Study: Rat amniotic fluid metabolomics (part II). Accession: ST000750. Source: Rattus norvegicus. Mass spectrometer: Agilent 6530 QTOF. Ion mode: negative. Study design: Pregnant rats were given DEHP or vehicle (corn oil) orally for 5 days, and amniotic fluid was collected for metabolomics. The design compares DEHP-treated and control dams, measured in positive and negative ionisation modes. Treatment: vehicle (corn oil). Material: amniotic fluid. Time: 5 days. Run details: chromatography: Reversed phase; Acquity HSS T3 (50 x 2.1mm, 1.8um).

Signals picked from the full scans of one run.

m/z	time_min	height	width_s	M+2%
583.117	2.46	9.7e3	8	-
593.146	2.46	7.8e3	8	11
200.047	2.46	6.5e3	8	-
547.141	2.46	6.0e3	8	-
232.059	2.47	6.5e4	10	-
188.986	2.51	2.1e5	6	5
117.056	2.51	1.0e4	5	-
277.060	2.74	7.8e4	11	30
287.088	2.74	6.0e4	9	3
241.083	2.74	1.8e4	8	3
331.114	2.75	1.3e4	12	4
174.956	2.79	1.3e4	27	-
309.109	2.79	7.9e3	5	-
165.032	2.82	1.4e4	8	-
117.056	2.88	1.3e4	7	-
172.991	3.00	1.3e5	5	-
414.084	3.00	1.2e4	6	-
174.973	3.00	8.6e3	2	-
338.050	3.11	7.2e3	23	-
348.061	3.14	7.6e3	24	-
286.091	3.20	4.0e4	24	-
276.062	3.26	1.7e4	24	-
521.166	3.26	8.2e3	14	-
96.961	3.26	7.3e3	16	-
517.155	3.26	6.4e3	15	35
218.103	3.27	1.3e6	13	1
437.215	3.27	9.2e5	4	4
459.197	3.27	1.5e5	5	5
254.080	3.27	9.1e4	13	33
694.272	3.27	1.9e4	4	10
700.289	3.27	1.6e4	5	12
316.071	3.27	1.2e4	15	-
88.041	3.27	1.1e4	10	-
935.365	3.27	7.2e3	4	17
382.100	3.28	7.2e3	6	-
212.002	3.30	2.6e4	6	6
358.149	3.33	7.0e3	3	-
174.956	3.39	1.3e4	12	-
185.043	3.47	7.5e3	11	-
175.011	3.47	6.2e3	10	-
257.100	3.48	1.1e4	2	-
117.056	3.49	6.1e4	5	-
218.103	3.52	3.0e4	9	2
333.041	3.52	6.3e3	10	-
491.124	3.55	7.3e3	8	49
212.002	3.56	1.6e4	7	-
203.083	3.56	5.3e5	6	21
407.173	3.56	1.5e5	5	47
429.155	3.56	6.5e4	6	44
239.060	3.56	2.2e4	6	-
241.055	3.56	1.2e4	6	17
263.037	3.56	1.0e4	8	-
411.164	3.56	9.5e3	6	-
649.210	3.56	8.9e3	6	80
655.226	3.56	7.9e3	7	74
273.065	3.57	7.4e3	10	-
299.070	3.57	7.3e3	9	35
202.108	3.58	4.5e4	7	-
261.041	3.58	1.9e4	8	-
238.085	3.59	9.3e3	8	-
271.070	3.60	3.2e4	9	-
382.100	3.64	7.2e3	4	-
181.050	3.81	2.6e4	5	-
203.002	3.81	1.7e4	4	7
254.081	3.86	6.6e4	5	29
218.105	3.86	6.0e4	5	-
264.110	3.86	9.6e3	5	-
284.125	4.14	6.2e3	10	-
197.042	4.30	2.1e4	9	-
281.101	4.30	1.7e4	5	-
187.014	4.30	9.1e3	8	34
129.056	4.31	2.4e5	7	1
153.019	4.39	1.0e4	6	-
332.059	4.47	2.1e4	5	38
342.088	4.47	8.7e3	5	-
259.130	4.57	3.2e4	12	3
129.056	4.70	5.0e5	7	1
197.043	4.70	3.0e4	12	-
281.101	4.71	3.3e4	5	3
187.014	4.71	1.1e4	13	37
259.013	4.71	8.4e3	12	-
178.051	4.79	1.4e4	8	-
232.119	4.98	1.5e4	8	-
293.114	5.03	2.2e4	11	-
137.037	5.29	2.4e4	7	-
205.025	5.29	2.0e4	9	-
297.064	5.29	1.7e4	8	-
266.995	5.29	6.4e3	8	-
194.996	5.30	1.1e4	10	-
187.007	5.38	1.3e4	6	-
131.071	5.49	6.7e3	7	-
212.979	5.52	8.0e4	7	1
168.989	5.52	5.6e4	7	-
192.066	5.61	1.6e4	6	-
411.127	5.65	1.2e4	5	5
131.071	6.12	3.5e4	9	-
199.058	6.13	6.9e3	9	-
243.080	6.27	1.5e4	6	-
361.129	6.35	1.2e4	6	5
131.071	6.37	2.9e4	9	-
249.088	6.46	1.2e4	7	-
345.134	6.60	1.3e4	8	5
165.055	7.04	1.8e4	8	-
172.098	7.14	1.1e4	6	-
345.135	7.40	5.5e4	6	3
413.122	7.40	6.0e3	6	6
145.043	7.63	7.5e3	5	-
206.082	7.70	1.3e4	6	-
196.025	7.90	7.6e3	7	-
112.986	7.98	2.0e4	292	-
174.956	8.01	1.9e4	225	-
201.023	8.14	1.2e5	16	5
137.024	8.20	1.9e4	12	-
201.110	8.21	1.0e4	4	-
202.108	8.22	1.1e4	7	-
475.092	8.48	1.4e4	9	-
414.125	8.48	1.3e4	9	-
781.242	8.48	7.0e3	9	-
713.260	8.51	1.9e5	5	11
345.135	8.52	1.4e6	6	3
691.278	8.52	1.4e6	4	11
381.112	8.52	1.1e5	6	33
775.229	8.52	1.0e4	6	16
816.142	8.52	6.0e3	4	67
413.122	8.55	5.6e4	9	-
403.093	8.56	1.3e4	10	-
481.109	8.58	9.8e3	6	-
236.093	8.73	1.4e4	6	-
347.150	8.93	1.7e5	5	3
415.137	8.93	2.2e4	5	4
383.126	8.93	1.7e4	5	36
695.307	8.93	9.4e3	3	10
405.109	8.93	6.5e3	5	41
297.098	9.27	3.0e4	5	4
417.119	9.55	7.0e3	5	-
487.306	9.99	7.5e3	5	32
187.097	10.76	1.2e4	6	-
253.051	11.69	6.7e3	5	-
379.168	14.22	9.9e3	5	40
389.196	14.23	7.2e3	5	5
421.187	14.53	9.0e4	5	5
411.158	14.53	6.8e4	5	34
251.093	14.54	5.9e3	6	-
253.144	14.90	9.8e3	12	-
221.118	15.10	7.4e3	5	-
193.087	15.16	6.3e3	7	-
277.144	15.34	7.8e3	5	-
391.213	15.46	1.1e4	5	5
381.184	15.46	9.2e3	5	40
514.285	15.70	1.7e4	12	11
242.176	15.85	2.5e4	5	-
512.268	15.88	8.8e3	12	-
272.187	16.16	8.5e3	6	-
294.184	16.16	1.3e4	7	34
309.171	17.32	1.4e4	5	-
293.176	17.42	7.0e3	5	-
349.238	17.64	1.0e4	5	-
293.175	17.69	1.2e4	5	4
541.338	17.89	1.1e4	5	6
119.036	18.07	1.0e5	2	-
966.001	18.07	4.9e4	2	4
955.973	18.07	2.0e4	3	31
982.990	18.07	1.1e4	2	-
514.285	18.51	1.9e4	11	-
112.986	18.76	2.2e4	811	-
541.338	18.93	2.6e4	5	9
531.310	18.93	1.1e4	5	39
556.326	19.43	1.3e4	5	6
525.344	19.54	9.8e4	5	7
515.315	19.54	3.2e4	5	37
233.154	19.72	1.1e4	6	-
277.181	19.83	1.4e4	5	4
525.345	19.88	6.3e5	5	6
515.315	19.88	1.3e5	5	35
995.660	19.89	3.3e4	4	53
174.956	19.93	2.3e4	810	-
375.182	20.07	1.7e4	5	6
498.289	20.18	7.3e3	18	-
242.943	21.21	7.0e3	803	-
512.299	21.32	1.9e4	4	6
398.199	21.34	7.2e3	4	-
271.228	21.36	1.3e4	5	-
265.152	21.47	6.5e3	37	-
512.300	21.57	1.5e5	4	5
502.270	21.57	2.0e4	4	35
580.286	21.57	1.1e4	4	-
536.298	21.59	7.6e3	4	-
586.314	21.60	6.0e3	3	-
562.315	21.61	9.4e3	4	8
271.227	21.61	8.2e3	4	-
538.315	21.65	4.0e4	4	8
528.286	21.65	6.0e3	4	43
397.238	21.71	6.4e3	3	9
586.316	21.76	4.5e4	4	7
199.170	21.76	6.9e3	3	-
576.287	21.76	6.4e3	4	38
562.316	21.78	6.2e4	4	8
552.287	21.78	9.7e3	4	34
378.251	21.79	7.1e3	3	-
498.263	21.79	1.2e4	3	6
410.270	21.81	8.0e3	3	-
538.317	21.84	2.7e5	7	5
528.287	21.84	3.7e4	8	35
264.160	21.84	2.4e4	12	-
606.303	21.84	1.8e4	8	-
610.247	21.84	6.2e3	8	-
450.263	21.86	1.9e4	3	5
297.153	21.88	1.3e4	28	9
585.343	21.89	6.5e3	3	-
668.273	21.90	6.4e3	8	-
564.332	21.94	1.6e5	3	6
554.303	21.94	2.1e4	3	38
632.320	21.94	1.1e4	3	-
588.332	21.97	3.4e5	4	6
578.302	21.97	4.1e4	4	35
526.314	21.97	2.3e4	3	20
656.318	21.97	2.0e4	4	-
476.278	21.97	1.4e4	4	-
660.259	21.97	6.9e3	5	19
718.287	21.97	6.7e3	4	18
674.277	21.97	6.7e3	4	14
612.330	21.98	4.4e4	3	9
602.301	21.98	6.4e3	3	39
500.279	21.99	1.0e5	4	5
524.279	22.00	1.3e5	3	-
592.266	22.00	8.1e3	3	-
568.265	22.00	6.0e3	4	-
130.944	22.03	6.1e4	49	5
116.928	22.04	2.2e4	101	-
134.893	22.04	6.6e3	53	-
297.243	22.04	1.9e4	5	-
632.320	22.06	1.4e4	3	-
554.302	22.07	3.0e4	4	39
656.319	22.07	1.8e4	6	10
718.289	22.07	6.2e3	5	10
564.332	22.08	3.4e5	3	6
660.260	22.08	6.0e3	7	18
367.244	22.08	5.9e3	11	-
588.332	22.09	7.0e5	4	6
612.331	22.09	8.2e4	4	8
299.259	22.09	5.6e4	7	3
578.303	22.09	4.7e4	5	36
674.277	22.09	8.3e3	5	18
602.302	22.09	6.4e3	5	41
476.279	22.09	7.4e4	3	4
387.217	22.09	7.3e3	3	-
500.280	22.10	5.1e5	3	5
524.280	22.11	5.8e5	3	5
592.267	22.12	1.3e4	4	8
568.267	22.12	1.1e4	4	7
995.611	22.13	1.1e4	3	18
540.332	22.14	1.8e5	3	6
367.230	22.14	1.5e5	3	5
530.302	22.14	2.0e4	4	35
608.319	22.14	9.4e3	3	-
452.279	22.14	1.5e4	3	6
552.330	22.15	7.8e3	4	-
381.251	22.16	1.6e4	3	-
174.955	22.20	1.6e4	7	-
614.346	22.24	1.4e4	3	-
676.304	22.24	7.1e3	6	-
598.290	22.24	6.3e3	6	38
608.319	22.24	3.1e4	5	7
670.289	22.24	1.1e4	5	13
612.263	22.24	1.0e4	5	-
540.332	22.25	9.3e5	4	6
530.303	22.25	7.9e4	4	35
526.294	22.25	2.8e4	3	-
626.277	22.25	1.3e4	4	13
173.926	22.25	1.0e4	12	-
480.309	22.25	8.1e3	4	-
129.936	22.26	9.6e3	13	-
271.228	22.26	8.6e3	3	-
452.279	22.27	9.8e4	3	4
947.610	22.27	1.4e4	3	16
566.347	22.28	5.6e4	4	7
478.294	22.29	1.9e4	3	-
556.317	22.29	6.4e3	4	39
502.293	22.30	1.3e4	4	6
614.347	22.34	4.6e4	3	9
604.317	22.34	6.7e3	3	39
526.294	22.34	6.7e4	3	-
590.347	22.36	7.3e4	3	7
580.318	22.36	9.5e3	4	40
566.349	22.38	5.4e5	4	6
556.319	22.38	5.1e4	4	39
634.335	22.38	2.7e4	4	9
415.250	22.38	1.7e4	4	7
502.295	22.38	1.4e4	3	-
652.293	22.38	9.4e3	4	15
528.308	22.38	9.1e3	4	-
696.305	22.38	9.0e3	4	11
397.275	22.38	7.2e3	3	-
638.277	22.38	7.0e3	4	17
702.322	22.38	6.2e3	4	-
478.295	22.39	1.0e5	3	4
421.203	22.39	6.8e3	3	-
271.228	22.43	6.9e4	3	-
955.971	22.43	1.6e4	3	33
982.990	22.43	1.0e4	3	-
640.361	22.43	9.8e3	3	-
339.215	22.43	6.2e3	4	-
119.036	22.44	2.0e4	3	-
356.130	22.44	7.6e3	5	-
227.202	22.44	1.1e5	3	1
295.189	22.44	1.8e4	3	-
327.127	22.44	1.4e4	3	-
273.209	22.44	1.0e4	3	-
573.491	22.44	6.8e3	4	14
346.100	22.44	6.4e3	3	-
375.133	22.44	6.0e3	4	44
436.283	22.45	2.7e4	3	-
423.277	22.45	6.7e3	4	-
528.310	22.46	4.2e4	3	8
616.362	22.46	3.5e4	3	8
413.248	22.46	9.3e3	4	-
554.346	22.48	1.1e4	3	-
301.217	22.49	3.6e4	3	3
526.351	22.50	1.7e4	3	-
327.254	22.50	1.5e4	5	4
277.217	22.51	1.5e4	4	-
592.361	22.51	1.1e4	4	-
462.299	22.54	1.9e4	3	-
429.265	22.55	1.1e4	5	-
568.363	22.56	4.4e4	3	7
480.310	22.56	1.3e4	3	-
558.333	22.56	7.3e3	3	41
253.217	22.57	4.3e4	4	-
726.456	22.58	6.1e3	4	12
552.367	22.59	1.5e4	3	-
241.217	22.60	2.1e4	5	-
642.377	22.60	1.3e4	3	9
365.246	22.60	6.5e3	3	-
554.330	22.60	6.4e3	3	-
368.247	22.60	6.2e3	19	-
367.244	22.64	2.4e4	18	-
568.363	22.64	2.6e5	3	6
636.350	22.64	1.9e4	3	8
698.323	22.64	6.5e3	3	12
480.310	22.65	8.0e4	3	5
558.334	22.65	3.3e4	3	39
654.308	22.65	6.0e3	3	-
673.523	22.66	1.2e4	3	17
475.165	22.66	9.9e3	3	-
500.187	22.66	8.6e3	3	-
327.234	22.67	1.2e6	3	3
395.221	22.67	5.0e4	3	6
850.598	22.67	3.8e4	2	16
677.456	22.67	3.2e4	3	14
659.508	22.67	1.8e4	4	-
782.421	22.67	9.0e3	2	26
463.208	22.67	6.6e3	3	-
446.135	22.67	6.5e3	4	-
757.403	22.67	6.4e3	2	-
363.210	22.68	6.5e4	3	32
427.159	22.68	2.3e4	4	15
385.192	22.68	1.8e4	3	34
457.185	22.68	1.1e4	3	-
739.416	22.68	7.9e3	2	13
738.398	22.68	7.2e3	3	-
655.471	22.68	6.1e3	4	-
653.457	22.69	1.9e4	2	-
715.416	22.69	6.2e3	2	-
303.234	22.69	5.3e5	3	2
371.222	22.69	2.6e4	4	-
339.210	22.69	2.1e4	3	32
403.158	22.69	1.3e4	3	13
635.509	22.69	1.0e4	3	30
629.455	22.69	8.0e3	3	-
361.192	22.69	7.8e3	4	-
433.188	22.69	6.0e3	4	-
649.523	22.70	7.0e3	3	15
279.234	22.71	1.4e5	3	2
347.221	22.71	1.0e4	3	-
625.523	22.71	8.3e3	3	14
611.508	22.71	6.7e3	3	25
379.158	22.71	6.7e3	4	-
367.260	22.72	8.1e4	2	-
267.232	22.75	6.4e3	3	-
377.273	22.76	8.2e4	8	18
464.314	22.78	1.2e4	3	-
369.242	22.79	1.4e4	10	-
301.239	22.82	1.8e4	5	-
587.507	22.82	1.2e4	3	33
453.179	22.82	7.2e3	6	-
613.398	22.82	6.9e3	5	-
255.233	22.83	3.0e5	5	2
323.220	22.83	3.8e4	4	3
595.419	22.83	1.9e4	3	8
385.190	22.83	1.6e4	5	-
533.455	22.83	1.5e4	3	8
313.191	22.83	1.1e4	4	28
638.422	22.83	8.5e3	4	16
130.944	22.84	9.9e4	80	5
355.158	22.84	4.2e4	3	10
374.132	22.84	2.8e4	3	-
301.238	22.84	1.9e4	4	-
594.396	22.84	1.6e4	3	-
391.208	22.84	9.4e3	3	-
384.161	22.84	7.3e3	5	-
